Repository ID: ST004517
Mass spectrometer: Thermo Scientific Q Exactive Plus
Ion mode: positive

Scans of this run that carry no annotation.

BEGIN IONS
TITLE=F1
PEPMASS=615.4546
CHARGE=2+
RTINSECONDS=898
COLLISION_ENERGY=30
87.0440 16
89.0598 17
97.4243 12
101.0597 18
115.0754 24
117.0910 100
133.0858 18
175.1329 43
233.1756 23
291.2171 11
END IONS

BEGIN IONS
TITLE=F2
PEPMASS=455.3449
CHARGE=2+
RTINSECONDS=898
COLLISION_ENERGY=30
71.0861 60
85.1013 70
89.0598 100
97.4235 95
133.0858 56
287.0344 23
455.3418 28
578.3738 28
592.1599 24
623.4265 25
END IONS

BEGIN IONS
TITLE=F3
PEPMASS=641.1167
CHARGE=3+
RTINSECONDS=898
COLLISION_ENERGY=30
133.0858 81
157.1225 19
175.1326 100
177.1124 36
193.0497 50
233.1742 62
237.0761 91
291.2165 23
842.5327 21
902.4961 19
END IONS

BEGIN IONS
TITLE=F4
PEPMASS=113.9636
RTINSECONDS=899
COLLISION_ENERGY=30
51.1767 76
55.3329 74
61.0562 77
70.6133 94
97.4263 100
END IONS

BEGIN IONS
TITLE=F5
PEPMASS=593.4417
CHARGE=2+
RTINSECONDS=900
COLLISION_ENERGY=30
87.0442 16
89.0596 17
99.0806 10
101.0597 20
115.0754 22
117.0909 100
175.1328 48
233.1745 29
291.2170 14
593.4384 10
END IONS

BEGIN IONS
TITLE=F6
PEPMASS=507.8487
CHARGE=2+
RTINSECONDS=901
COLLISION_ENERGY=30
81.0314 32
87.0442 100
97.4265 21
115.0754 16
117.0909 37
186.1235 28
200.1212 24
229.1425 15
233.1750 13
707.4483 14
END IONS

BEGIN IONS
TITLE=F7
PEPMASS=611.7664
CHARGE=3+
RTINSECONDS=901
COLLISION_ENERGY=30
133.0857 82
157.1223 17
175.1329 100
177.1125 42
193.0503 16
233.1756 58
237.0759 46
368.7390 19
754.4849 16
772.5051 16
END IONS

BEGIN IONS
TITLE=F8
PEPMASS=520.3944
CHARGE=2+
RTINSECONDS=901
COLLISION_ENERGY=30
87.0441 64
99.0803 25
108.0856 27
115.0752 68
117.0909 100
157.1224 21
175.1328 72
204.1539 20
233.1747 54
291.2165 21
END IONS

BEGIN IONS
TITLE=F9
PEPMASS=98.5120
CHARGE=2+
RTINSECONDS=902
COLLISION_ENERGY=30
51.3611 18
56.9428 19
67.7596 100
67.7637 67
72.9376 61
73.2318 18
90.9479 19
125.5732 18
129.2597 17
136.6006 18
END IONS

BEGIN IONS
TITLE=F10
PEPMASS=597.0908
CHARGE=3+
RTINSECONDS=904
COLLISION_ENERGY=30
133.0858 90
157.1222 30
175.1326 100
177.1124 23
233.1748 69
237.0765 24
291.2166 24
768.5065 31
826.5459 46
884.5795 32
END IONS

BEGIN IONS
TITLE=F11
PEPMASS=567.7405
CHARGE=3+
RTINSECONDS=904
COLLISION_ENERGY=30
117.0912 86
133.0861 100
157.1219 17
175.1328 89
176.1373 17
177.1122 23
233.1751 29
328.6880 13
547.3364 21
697.9828 19
END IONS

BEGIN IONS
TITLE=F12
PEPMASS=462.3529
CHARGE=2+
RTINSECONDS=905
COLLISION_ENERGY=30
67.9292 68
71.0860 82
85.1014 76
87.0442 21
89.0597 100
97.4207 18
97.4267 38
117.0910 19
133.0858 46
650.4338 16
END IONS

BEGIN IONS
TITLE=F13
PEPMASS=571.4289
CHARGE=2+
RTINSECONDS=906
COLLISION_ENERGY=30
87.0442 23
97.4212 10
99.0805 13
101.0598 10
115.0755 23
117.0909 100
175.1327 53
233.1750 32
291.2159 12
834.6196 11
END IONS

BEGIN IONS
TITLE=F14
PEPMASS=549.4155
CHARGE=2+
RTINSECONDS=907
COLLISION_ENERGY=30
87.0440 22
97.4265 12
99.0803 12
101.0595 26
115.0752 26
117.0909 100
175.1328 53
233.1752 26
262.1956 12
291.2167 10
END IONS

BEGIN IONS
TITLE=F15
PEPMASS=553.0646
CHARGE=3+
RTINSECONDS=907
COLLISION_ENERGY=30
115.0752 58
117.0910 100
133.0856 83
157.1224 20
175.1328 83
177.1118 23
233.1745 46
262.2530 27
503.3060 33
636.4147 28
END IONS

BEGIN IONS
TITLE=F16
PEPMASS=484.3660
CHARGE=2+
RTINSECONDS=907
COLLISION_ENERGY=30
68.0590 32
71.0860 77
85.1013 100
87.0443 25
89.0597 97
117.0909 34
133.0859 47
578.3745 22
636.4176 27
694.4625 22
END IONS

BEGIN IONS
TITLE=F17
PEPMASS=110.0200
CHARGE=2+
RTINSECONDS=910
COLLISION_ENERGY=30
65.8308 16
68.0013 33
68.0054 100
79.4791 16
97.4223 41
98.4545 17
102.1552 16
178.1412 16
193.1558 19
210.9031 16
END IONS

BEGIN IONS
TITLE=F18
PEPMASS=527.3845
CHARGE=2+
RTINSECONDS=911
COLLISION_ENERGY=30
87.0443 39
101.0599 18
101.0964 21
115.0754 92
117.0910 100
175.1329 61
221.0810 48
233.1754 67
262.1965 22
291.2157 30
END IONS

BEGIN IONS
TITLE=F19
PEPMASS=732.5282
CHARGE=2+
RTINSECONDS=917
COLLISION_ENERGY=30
101.0597 11
115.0755 50
117.0908 100
133.0857 33
157.1223 12
175.1329 63
177.1119 20
233.1750 30
237.0758 11
291.2156 14
END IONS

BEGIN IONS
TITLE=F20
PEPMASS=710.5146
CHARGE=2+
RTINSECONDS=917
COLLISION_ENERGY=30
99.0805 13
115.0754 48
117.0910 100
133.0858 32
157.1222 14
175.1328 61
177.1125 16
233.1750 28
283.1757 13
710.5112 27
END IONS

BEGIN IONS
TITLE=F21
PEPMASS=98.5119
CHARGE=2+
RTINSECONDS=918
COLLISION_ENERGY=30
58.8860 65
59.0150 77
70.0279 100
79.3202 75
123.3837 61
145.2677 93
185.1999 94
END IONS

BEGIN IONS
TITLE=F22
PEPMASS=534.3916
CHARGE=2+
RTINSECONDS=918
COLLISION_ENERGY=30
87.0441 100
99.0805 9
101.0961 9
108.0859 7
115.0752 25
117.0910 37
157.1225 9
175.1329 24
203.1277 8
233.1746 21
END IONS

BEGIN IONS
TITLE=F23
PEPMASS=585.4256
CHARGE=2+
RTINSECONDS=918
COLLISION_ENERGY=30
87.0440 26
97.4272 26
99.0804 17
115.0752 49
117.0910 100
131.0702 32
157.1223 15
175.1323 63
233.1744 47
291.2160 20
END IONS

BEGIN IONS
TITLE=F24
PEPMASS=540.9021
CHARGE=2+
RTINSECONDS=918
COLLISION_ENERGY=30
87.0440 48
89.0597 15
99.0803 28
101.0962 13
108.0856 24
115.0753 45
117.0909 100
157.1227 20
175.1329 54
233.1748 41
END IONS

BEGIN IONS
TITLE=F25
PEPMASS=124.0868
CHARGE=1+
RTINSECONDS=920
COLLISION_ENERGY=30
56.8392 80
79.8968 94
111.4339 100
END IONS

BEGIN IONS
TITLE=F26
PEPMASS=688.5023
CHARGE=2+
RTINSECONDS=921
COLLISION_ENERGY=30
99.0803 13
101.0596 12
115.0754 49
117.0909 100
119.0855 25
133.0858 35
157.1224 13
175.1329 60
233.1743 34
355.2633 14
END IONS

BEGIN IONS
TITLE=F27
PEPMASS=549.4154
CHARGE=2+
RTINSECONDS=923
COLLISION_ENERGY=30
87.0442 52
99.0802 19
108.0857 22
115.0753 45
117.0910 100
157.1225 24
175.1328 65
204.1538 23
233.1749 59
291.2167 23
END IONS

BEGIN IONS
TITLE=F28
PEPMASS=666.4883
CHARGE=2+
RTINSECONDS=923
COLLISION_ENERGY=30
99.0805 12
101.0596 11
115.0753 44
117.0909 100
133.0857 18
157.1227 9
175.1329 41
177.1119 9
233.1753 27
666.4839 9
END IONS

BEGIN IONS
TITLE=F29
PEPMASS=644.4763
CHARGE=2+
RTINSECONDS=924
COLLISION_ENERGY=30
89.0597 17
99.0805 13
115.0753 42
117.0909 100
133.0858 17
175.1326 55
233.1748 33
635.9650 10
644.4859 11
922.6708 10
END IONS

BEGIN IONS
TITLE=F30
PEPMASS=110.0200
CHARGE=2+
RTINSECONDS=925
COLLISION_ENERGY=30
51.8123 72
63.7451 71
87.1189 73
117.9918 100
125.3056 82
END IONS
